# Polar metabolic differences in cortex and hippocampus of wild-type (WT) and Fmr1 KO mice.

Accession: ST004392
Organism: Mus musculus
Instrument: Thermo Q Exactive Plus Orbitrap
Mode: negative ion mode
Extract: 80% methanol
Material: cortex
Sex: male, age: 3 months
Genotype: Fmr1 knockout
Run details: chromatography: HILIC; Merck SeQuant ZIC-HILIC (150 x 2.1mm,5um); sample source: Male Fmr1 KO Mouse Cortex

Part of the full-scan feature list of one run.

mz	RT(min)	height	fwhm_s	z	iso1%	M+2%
95.024	15.00	9.4e4	12	-	-	-
189.078	15.00	9.0e4	19	-	-	-
81.044	15.00	7.8e4	32	-	-	-
161.046	15.00	7.6e4	19	-	-	-
137.035	15.00	7.3e4	29	-	-	-
110.035	15.00	7.1e4	29	-	-	-
125.035	15.00	6.5e4	20	-	-	-
97.039	15.00	4.8e4	53	-	-	-
139.050	15.00	4.4e4	13	-	-	-
112.039	15.00	3.9e4	88	-	-	-
174.078	15.00	3.6e4	12	-	-	-
151.062	15.00	3.4e4	9	-	-	-
193.072	15.00	3.3e4	18	-	-	-
130.086	15.02	1.4e5	10	-	-	-
131.035	15.05	1.3e5	6	-	-	-
94.992	15.12	2.0e5	110	-	-	-
131.035	15.14	1.2e5	4	-	-	-
121.028	15.17	2.9e5	26	-	-	-
130.086	15.19	2.1e5	32	-	-	-
166.053	15.24	3.6e5	45	-	-	-
143.107	15.24	2.6e5	13	-	-	-
131.035	15.27	1.1e5	7	-	-	-
90.970	15.29	2.2e5	41	-	-	-
128.034	15.32	2.4e5	32	-	-	-
144.056	15.32	4.4e4	23	-	-	-
129.091	15.34	2.1e5	58	-	-	-
131.035	15.34	1.1e5	6	-	-	-
112.050	15.41	3.6e5	9	-	-	-
127.050	15.44	3.3e4	34	-	-	-
166.053	15.46	3.6e5	34	-	-	-
74.992	15.49	9.5e4	79	-	-	-
143.107	15.53	2.7e5	16	-	-	-
162.960	15.53	1.3e5	110	-	-	-
131.035	15.53	7.8e4	6	-	-	-
83.024	15.56	1.8e5	7	-	-	-
152.046	15.56	3.5e4	6	-	-	-
164.046	15.56	3.4e4	6	-	-	-
228.089	15.56	3.3e4	3	-	-	-
145.051	15.63	1.6e5	7	-	-	-
131.035	15.63	9.0e4	6	-	-	-
